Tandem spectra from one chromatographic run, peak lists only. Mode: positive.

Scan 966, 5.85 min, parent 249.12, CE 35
Masse 172.99 Int. 100
Masse 114.98 Int. 33
Masse 116.93 Int. 13
Masse 174.11 Int. 7
Masse 101.07 Int. 7
Masse 231.05 Int. 7
Masse 175.03 Int. 5

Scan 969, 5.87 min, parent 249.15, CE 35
Masse 173.00 Int. 100
Masse 115.01 Int. 32
Masse 117.12 Int. 11
Masse 174.06 Int. 6
Masse 101.00 Int. 5
Masse 175.13 Int. 5
Masse 231.08 Int. 5

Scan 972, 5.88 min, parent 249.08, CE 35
Masse 173.02 Int. 100
Masse 114.98 Int. 28
Masse 117.03 Int. 11
Masse 231.06 Int. 7
Masse 174.95 Int. 6
Masse 100.98 Int. 6

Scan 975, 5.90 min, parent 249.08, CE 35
Masse 172.97 Int. 100
Masse 114.97 Int. 32
Masse 117.06 Int. 12
Masse 174.96 Int. 6
Masse 231.17 Int. 6
Masse 101.03 Int. 5
Masse 174.06 Int. 4
Masse 150.11 Int. 4

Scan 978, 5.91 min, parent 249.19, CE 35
Masse 173.00 Int. 100
Masse 114.98 Int. 35
Masse 117.09 Int. 13
Masse 231.01 Int. 8
Masse 175.14 Int. 8
Masse 101.11 Int. 7
Masse 174.03 Int. 6
Masse 150.08 Int. 6

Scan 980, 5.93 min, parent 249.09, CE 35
Masse 173.04 Int. 100
Masse 115.02 Int. 27
Masse 116.96 Int. 11
Masse 231.11 Int. 7
Masse 175.05 Int. 6
Masse 101.06 Int. 5
Masse 150.10 Int. 5
Masse 174.21 Int. 4
Masse 189.04 Int. 3

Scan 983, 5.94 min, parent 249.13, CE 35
Masse 173.01 Int. 100
Masse 114.93 Int. 31
Masse 117.02 Int. 10
Masse 231.11 Int. 7
Masse 174.93 Int. 6
Masse 101.14 Int. 5
Masse 150.03 Int. 5
Masse 174.10 Int. 5

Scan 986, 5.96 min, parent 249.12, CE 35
Masse 173.01 Int. 100
Masse 115.09 Int. 37
Masse 117.03 Int. 12
Masse 231.05 Int. 8
Masse 175.03 Int. 7
Masse 150.04 Int. 6
Masse 230.13 Int. 5
Masse 101.13 Int. 5
Masse 174.05 Int. 4
Masse 188.93 Int. 4

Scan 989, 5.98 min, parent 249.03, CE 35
Masse 173.02 Int. 100
Masse 115.03 Int. 31
Masse 117.06 Int. 12
Masse 231.09 Int. 10
Masse 175.04 Int. 8
Masse 101.04 Int. 6
Masse 230.10 Int. 5
Masse 150.07 Int. 5

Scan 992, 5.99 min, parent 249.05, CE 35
Masse 173.01 Int. 100
Masse 115.05 Int. 29
Masse 117.06 Int. 10
Masse 175.06 Int. 6
Masse 150.03 Int. 6
Masse 230.10 Int. 5
Masse 231.03 Int. 5
Masse 100.94 Int. 4
Masse 174.20 Int. 4

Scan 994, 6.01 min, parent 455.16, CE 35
Masse 362.33 Int. 100
Masse 293.16 Int. 89
Masse 309.05 Int. 73
Masse 358.22 Int. 57
Masse 308.19 Int. 36
Masse 436.98 Int. 36
Masse 261.03 Int. 31
Masse 357.16 Int. 25
Masse 356.05 Int. 19
Masse 419.15 Int. 18
Masse 420.14 Int. 17
Masse 294.18 Int. 17
Masse 306.77 Int. 15
Masse 381.24 Int. 10
Masse 299.94 Int. 10
Masse 374.41 Int. 8
Masse 195.30 Int. 8
Masse 439.23 Int. 8

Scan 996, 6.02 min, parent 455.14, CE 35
Masse 293.11 Int. 100
Masse 437.14 Int. 84
Masse 436.13 Int. 44
Masse 434.30 Int. 32
Masse 307.91 Int. 30
Masse 357.06 Int. 26
Masse 382.27 Int. 22
Masse 147.85 Int. 19
Masse 395.30 Int. 18
Masse 277.40 Int. 18
Masse 416.48 Int. 17
Masse 419.21 Int. 15
Masse 294.04 Int. 14
Masse 309.33 Int. 14
Masse 337.12 Int. 14
Masse 438.51 Int. 13
Masse 334.32 Int. 12
Masse 347.86 Int. 10

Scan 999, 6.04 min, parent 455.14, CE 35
Masse 436.13 Int. 100
Masse 292.70 Int. 54
Masse 437.10 Int. 49
Masse 355.85 Int. 37
Masse 237.26 Int. 31
Masse 261.22 Int. 28
Masse 363.24 Int. 24
Masse 293.37 Int. 24
Masse 148.26 Int. 17
Masse 396.36 Int. 16
Masse 361.13 Int. 15
Masse 364.77 Int. 15
Masse 265.03 Int. 11
Masse 376.32 Int. 10
Masse 377.29 Int. 8
Masse 194.98 Int. 5
Masse 357.14 Int. 5
Masse 308.89 Int. 4

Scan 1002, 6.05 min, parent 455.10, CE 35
Masse 406.38 Int. 100
Masse 293.09 Int. 91
Masse 355.69 Int. 83
Masse 436.14 Int. 65
Masse 366.20 Int. 36
Masse 306.82 Int. 29
Masse 357.11 Int. 22
Masse 336.95 Int. 17
Masse 418.40 Int. 15
Masse 438.10 Int. 14
Masse 371.98 Int. 11
Masse 419.05 Int. 10
Masse 437.06 Int. 8

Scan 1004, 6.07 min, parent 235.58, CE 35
Masse 86.07 Int. 100
Masse 217.20 Int. 9
Masse 214.13 Int. 7
Masse 87.03 Int. 6
Masse 216.18 Int. 4
Masse 215.52 Int. 4
Masse 218.19 Int. 3

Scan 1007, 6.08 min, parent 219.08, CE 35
Masse 201.10 Int. 100
Masse 199.19 Int. 67
Masse 200.49 Int. 24
Masse 109.07 Int. 18
Masse 176.67 Int. 17
Masse 133.19 Int. 16
Masse 186.10 Int. 14
Masse 140.04 Int. 11
Masse 182.24 Int. 10
Masse 173.87 Int. 10
Masse 147.09 Int. 9
Masse 108.13 Int. 9
Masse 171.91 Int. 8
Masse 130.65 Int. 8
Masse 129.75 Int. 7
Masse 132.27 Int. 6
Masse 182.92 Int. 6
Masse 163.18 Int. 5

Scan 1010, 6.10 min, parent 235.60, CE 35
Masse 86.01 Int. 100
Masse 87.04 Int. 7
Masse 215.07 Int. 7
Masse 217.14 Int. 6
Masse 118.05 Int. 5
Masse 214.18 Int. 5
Masse 216.10 Int. 5

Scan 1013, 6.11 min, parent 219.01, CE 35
Masse 199.17 Int. 100
Masse 201.11 Int. 77
Masse 200.18 Int. 45
Masse 109.10 Int. 29
Masse 128.97 Int. 17
Masse 182.20 Int. 14
Masse 175.99 Int. 14
Masse 147.25 Int. 13
Masse 173.13 Int. 12
Masse 161.35 Int. 10
Masse 205.18 Int. 9
Masse 130.09 Int. 9
Masse 203.21 Int. 9
Masse 141.92 Int. 9
Masse 84.14 Int. 7
Masse 108.08 Int. 6
Masse 174.20 Int. 6
Masse 158.23 Int. 6

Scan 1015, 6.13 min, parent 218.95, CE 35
Masse 199.09 Int. 100
Masse 200.97 Int. 76
Masse 140.19 Int. 19
Masse 198.19 Int. 18
Masse 130.18 Int. 16
Masse 182.16 Int. 15
Masse 108.94 Int. 15
Masse 176.38 Int. 14
Masse 113.25 Int. 13
Masse 134.14 Int. 12
Masse 145.22 Int. 11
Masse 195.13 Int. 10
Masse 202.16 Int. 10
Masse 208.64 Int. 8
Masse 147.10 Int. 8
Masse 98.98 Int. 8
Masse 86.95 Int. 7
Masse 174.28 Int. 7

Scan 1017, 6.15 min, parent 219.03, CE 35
Masse 199.13 Int. 100
Masse 201.23 Int. 52
Masse 109.02 Int. 36
Masse 203.03 Int. 25
Masse 129.99 Int. 20
Masse 140.98 Int. 19
Masse 175.24 Int. 17
Masse 156.11 Int. 14
Masse 202.23 Int. 12
Masse 132.09 Int. 11
Masse 149.13 Int. 9
Masse 102.12 Int. 9
Masse 132.92 Int. 9
Masse 168.16 Int. 8
Masse 99.06 Int. 6
Masse 137.11 Int. 6
Masse 115.27 Int. 6
Masse 126.10 Int. 6

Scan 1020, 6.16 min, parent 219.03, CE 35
Masse 199.23 Int. 100
Masse 201.16 Int. 62
Masse 130.13 Int. 56
Masse 168.44 Int. 40
Masse 201.94 Int. 29
Masse 133.08 Int. 21
Masse 204.26 Int. 20
Masse 147.37 Int. 18
Masse 84.08 Int. 18
Masse 109.08 Int. 17
Masse 176.98 Int. 17
Masse 174.23 Int. 15
Masse 104.09 Int. 13
Masse 203.23 Int. 13
Masse 143.73 Int. 11
Masse 143.10 Int. 10
Masse 140.12 Int. 8
Masse 99.03 Int. 8

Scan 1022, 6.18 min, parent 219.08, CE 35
Masse 199.06 Int. 100
Masse 130.06 Int. 50
Masse 201.06 Int. 19
Masse 84.00 Int. 15
Masse 182.01 Int. 13
Masse 199.98 Int. 11
Masse 174.22 Int. 9
Masse 134.23 Int. 9
Masse 129.35 Int. 8
Masse 90.13 Int. 8
Masse 102.11 Int. 6
Masse 177.07 Int. 6
Masse 108.99 Int. 6
Masse 99.14 Int. 5
Masse 183.09 Int. 5
Masse 139.02 Int. 4
Masse 202.20 Int. 4
Masse 127.00 Int. 4

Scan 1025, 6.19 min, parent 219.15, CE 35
Masse 199.08 Int. 100
Masse 130.01 Int. 91
Masse 131.17 Int. 53
Masse 201.11 Int. 53
Masse 158.01 Int. 19
Masse 168.10 Int. 17
Masse 206.23 Int. 15
Masse 200.14 Int. 13
Masse 89.83 Int. 11
Masse 174.25 Int. 11
Masse 132.41 Int. 10
Masse 84.17 Int. 9
Masse 156.22 Int. 9
Masse 129.01 Int. 7
Masse 202.19 Int. 7
Masse 152.12 Int. 6
Masse 147.38 Int. 5
Masse 177.11 Int. 4

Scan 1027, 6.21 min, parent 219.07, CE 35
Masse 130.07 Int. 100
Masse 199.09 Int. 81
Masse 84.08 Int. 34
Masse 176.14 Int. 18
Masse 201.29 Int. 14
Masse 184.14 Int. 13
Masse 174.41 Int. 12
Masse 158.21 Int. 12
Masse 141.02 Int. 11
Masse 146.98 Int. 11
Masse 207.27 Int. 10
Masse 90.05 Int. 8
Masse 129.14 Int. 7
Masse 131.33 Int. 6
Masse 109.08 Int. 5
Masse 136.67 Int. 5
Masse 113.21 Int. 5
Masse 99.07 Int. 5

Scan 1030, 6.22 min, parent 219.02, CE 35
Masse 199.19 Int. 100
Masse 130.18 Int. 71
Masse 201.10 Int. 51
Masse 174.14 Int. 30
Masse 141.11 Int. 17
Masse 131.19 Int. 14
Masse 99.12 Int. 13
Masse 140.27 Int. 10
Masse 109.13 Int. 8
Masse 176.97 Int. 8
Masse 89.98 Int. 8
Masse 84.04 Int. 7
Masse 158.12 Int. 7
Masse 202.21 Int. 6
Masse 126.04 Int. 5
Masse 157.09 Int. 5
Masse 207.44 Int. 4
Masse 127.13 Int. 4

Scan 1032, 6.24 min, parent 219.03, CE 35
Masse 199.08 Int. 100
Masse 130.05 Int. 44
Masse 201.10 Int. 40
Masse 199.79 Int. 15
Masse 83.96 Int. 12
Masse 203.25 Int. 10
Masse 192.16 Int. 10
Masse 156.05 Int. 8
Masse 202.04 Int. 6
Masse 108.98 Int. 5
Masse 131.11 Int. 5
Masse 127.07 Int. 5
Masse 144.21 Int. 4
Masse 106.86 Int. 4
Masse 143.09 Int. 4
Masse 126.06 Int. 4
Masse 99.06 Int. 4
Masse 140.09 Int. 3

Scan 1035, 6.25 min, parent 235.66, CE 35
Masse 86.02 Int. 100
Masse 87.11 Int. 5

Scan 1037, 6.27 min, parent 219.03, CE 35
Masse 198.94 Int. 100
Masse 201.06 Int. 79
Masse 130.00 Int. 24
Masse 200.00 Int. 21
Masse 202.32 Int. 14
Masse 206.75 Int. 14
Masse 140.23 Int. 10
Masse 126.11 Int. 10
Masse 99.07 Int. 9
Masse 174.13 Int. 9
Masse 172.99 Int. 8
Masse 84.10 Int. 7
Masse 132.42 Int. 7
Masse 144.73 Int. 6
Masse 175.07 Int. 6
Masse 141.23 Int. 6
Masse 175.87 Int. 5
Masse 108.06 Int. 5

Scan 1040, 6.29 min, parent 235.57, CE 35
Masse 86.13 Int. 100
Masse 87.13 Int. 6
Masse 217.16 Int. 4
Masse 215.24 Int. 3

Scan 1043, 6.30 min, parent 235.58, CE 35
Masse 86.03 Int. 100
Masse 217.07 Int. 5
Masse 215.11 Int. 4
Masse 214.34 Int. 4
Masse 87.11 Int. 4

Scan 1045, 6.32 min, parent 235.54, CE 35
Masse 86.02 Int. 100
Masse 87.03 Int. 6
Masse 217.18 Int. 5
Masse 214.11 Int. 4

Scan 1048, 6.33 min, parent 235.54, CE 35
Masse 86.02 Int. 100
Masse 217.13 Int. 6
Masse 87.10 Int. 5
Masse 214.43 Int. 4

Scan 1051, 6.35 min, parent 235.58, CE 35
Masse 86.06 Int. 100
Masse 217.06 Int. 8
Masse 87.09 Int. 7
Masse 214.29 Int. 4
Masse 227.06 Int. 3

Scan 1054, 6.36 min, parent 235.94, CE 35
Masse 86.03 Int. 100
Masse 217.04 Int. 7
Masse 87.14 Int. 6
Masse 214.15 Int. 5
Masse 215.07 Int. 4

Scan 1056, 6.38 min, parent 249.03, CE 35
Masse 173.03 Int. 100
Masse 114.92 Int. 30
Masse 116.99 Int. 13
Masse 101.05 Int. 7
Masse 231.15 Int. 6
Masse 175.07 Int. 6

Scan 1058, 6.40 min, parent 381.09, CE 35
Masse 311.98 Int. 100
Masse 200.98 Int. 23
Masse 312.89 Int. 20
Masse 219.03 Int. 19
Masse 314.10 Int. 19
Masse 283.13 Int. 7
Masse 351.12 Int. 3

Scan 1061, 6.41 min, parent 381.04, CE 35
Masse 311.98 Int. 100
Masse 201.11 Int. 25
Masse 313.00 Int. 15
Masse 219.05 Int. 14
Masse 311.06 Int. 14
Masse 282.77 Int. 5
Masse 335.31 Int. 4
Masse 347.05 Int. 3

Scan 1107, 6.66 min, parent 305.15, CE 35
Masse 143.10 Int. 100
Masse 125.13 Int. 8
Masse 144.18 Int. 7

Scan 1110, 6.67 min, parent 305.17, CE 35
Masse 143.07 Int. 100
Masse 125.16 Int. 8
Masse 144.09 Int. 7

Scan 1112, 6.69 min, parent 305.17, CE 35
Masse 143.09 Int. 100
Masse 125.02 Int. 7
Masse 144.17 Int. 7

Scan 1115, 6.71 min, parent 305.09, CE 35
Masse 143.08 Int. 100
Masse 125.03 Int. 7
Masse 144.14 Int. 6

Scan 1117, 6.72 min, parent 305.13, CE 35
Masse 143.05 Int. 100
Masse 125.08 Int. 8
Masse 144.18 Int. 7

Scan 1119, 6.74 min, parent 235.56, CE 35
Masse 86.04 Int. 100
Masse 216.95 Int. 7
Masse 102.97 Int. 7
Masse 87.15 Int. 6

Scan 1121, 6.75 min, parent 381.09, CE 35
Masse 311.94 Int. 100
Masse 312.95 Int. 12
Masse 219.01 Int. 10
Masse 201.01 Int. 9
Masse 311.17 Int. 8
Masse 314.04 Int. 4

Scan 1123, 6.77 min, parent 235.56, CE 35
Masse 85.98 Int. 100
Masse 217.09 Int. 7
Masse 103.05 Int. 6
Masse 87.11 Int. 5
Masse 215.07 Int. 4
Masse 194.99 Int. 3

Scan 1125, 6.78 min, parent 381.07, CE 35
Masse 311.95 Int. 100
Masse 314.10 Int. 10
Masse 201.11 Int. 9
Masse 313.01 Int. 7
Masse 218.99 Int. 7
Masse 291.97 Int. 4
Masse 310.63 Int. 4
Masse 321.21 Int. 3

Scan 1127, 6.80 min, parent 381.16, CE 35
Masse 312.00 Int. 100
Masse 201.09 Int. 15
Masse 313.06 Int. 12
Masse 219.02 Int. 10
Masse 314.04 Int. 10

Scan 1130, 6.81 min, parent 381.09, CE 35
Masse 311.99 Int. 100
Masse 312.97 Int. 14
Masse 314.03 Int. 13
Masse 200.96 Int. 10
Masse 219.12 Int. 9

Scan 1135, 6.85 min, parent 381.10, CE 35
Masse 311.96 Int. 100
Masse 313.07 Int. 11
Masse 201.02 Int. 9
Masse 313.93 Int. 9
Masse 219.12 Int. 7

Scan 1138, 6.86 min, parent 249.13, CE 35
Masse 172.95 Int. 100
Masse 115.02 Int. 35
Masse 117.13 Int. 11
Masse 174.21 Int. 6
Masse 100.94 Int. 6
Masse 231.17 Int. 6
Masse 175.03 Int. 6

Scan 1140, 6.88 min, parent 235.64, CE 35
Masse 85.99 Int. 100
Masse 87.02 Int. 7
Masse 214.05 Int. 5

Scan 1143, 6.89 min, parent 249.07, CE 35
Masse 172.97 Int. 100
Masse 115.05 Int. 29
Masse 116.98 Int. 13
Masse 231.08 Int. 7
Masse 175.10 Int. 7
Masse 101.06 Int. 5
Masse 174.02 Int. 5
Masse 229.16 Int. 5

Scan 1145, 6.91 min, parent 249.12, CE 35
Masse 172.96 Int. 100
Masse 115.04 Int. 29
Masse 117.13 Int. 10
Masse 231.13 Int. 7
Masse 101.04 Int. 6
Masse 174.13 Int. 5
Masse 175.11 Int. 4

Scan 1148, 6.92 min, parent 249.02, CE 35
Masse 173.02 Int. 100
Masse 115.00 Int. 35
Masse 116.91 Int. 11
Masse 175.15 Int. 7
Masse 231.13 Int. 6
Masse 101.08 Int. 5
Masse 174.24 Int. 5
Masse 229.08 Int. 4
Masse 230.19 Int. 3

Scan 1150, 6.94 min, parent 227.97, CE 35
Masse 192.97 Int. 100
Masse 210.69 Int. 29

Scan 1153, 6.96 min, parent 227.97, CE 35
Masse 192.95 Int. 100
Masse 210.90 Int. 25
Masse 210.17 Int. 6

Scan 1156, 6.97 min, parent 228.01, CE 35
Masse 192.94 Int. 100
Masse 210.90 Int. 25
Masse 210.05 Int. 6

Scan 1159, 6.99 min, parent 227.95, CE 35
Masse 192.97 Int. 100
Masse 211.02 Int. 21
Masse 210.29 Int. 6

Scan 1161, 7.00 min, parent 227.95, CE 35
Masse 192.97 Int. 100
Masse 210.88 Int. 20
Masse 210.20 Int. 9

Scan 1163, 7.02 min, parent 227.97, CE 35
Masse 192.96 Int. 100
Masse 169.11 Int. 23
Masse 211.08 Int. 20
Masse 210.39 Int. 13

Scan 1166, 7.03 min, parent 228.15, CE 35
Masse 169.07 Int. 100
Masse 170.21 Int. 8
Masse 192.89 Int. 4

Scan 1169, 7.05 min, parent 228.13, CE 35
Masse 169.10 Int. 100
Masse 170.19 Int. 10

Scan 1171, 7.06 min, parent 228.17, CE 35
Masse 169.05 Int. 100
Masse 170.19 Int. 8

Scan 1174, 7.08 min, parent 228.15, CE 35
Masse 169.08 Int. 100
Masse 170.09 Int. 8

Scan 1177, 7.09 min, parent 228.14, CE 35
Masse 169.07 Int. 100
Masse 170.18 Int. 9

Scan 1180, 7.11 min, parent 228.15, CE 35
Masse 169.10 Int. 100
Masse 170.17 Int. 8

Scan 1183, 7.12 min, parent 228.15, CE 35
Masse 169.09 Int. 100
Masse 170.17 Int. 9

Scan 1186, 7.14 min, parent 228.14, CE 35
Masse 169.09 Int. 100
Masse 170.12 Int. 8

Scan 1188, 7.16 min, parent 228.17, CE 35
Masse 169.09 Int. 100
Masse 170.21 Int. 9

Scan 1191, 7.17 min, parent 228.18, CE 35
Masse 169.10 Int. 100
Masse 170.11 Int. 9

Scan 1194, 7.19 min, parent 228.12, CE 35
Masse 169.08 Int. 100
Masse 170.07 Int. 9

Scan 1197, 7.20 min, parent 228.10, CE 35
Masse 169.04 Int. 100
Masse 170.06 Int. 10

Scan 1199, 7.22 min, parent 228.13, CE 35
Masse 169.04 Int. 100
Masse 170.02 Int. 9

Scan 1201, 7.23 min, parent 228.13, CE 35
Masse 169.08 Int. 100
Masse 170.09 Int. 8

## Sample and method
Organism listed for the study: Lotus japonicus
MS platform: LTQ-FT (Thermo Fisher Scientific)
This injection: organism: Lotus japonicus; tissue: stem; ecotype: B-129
Project: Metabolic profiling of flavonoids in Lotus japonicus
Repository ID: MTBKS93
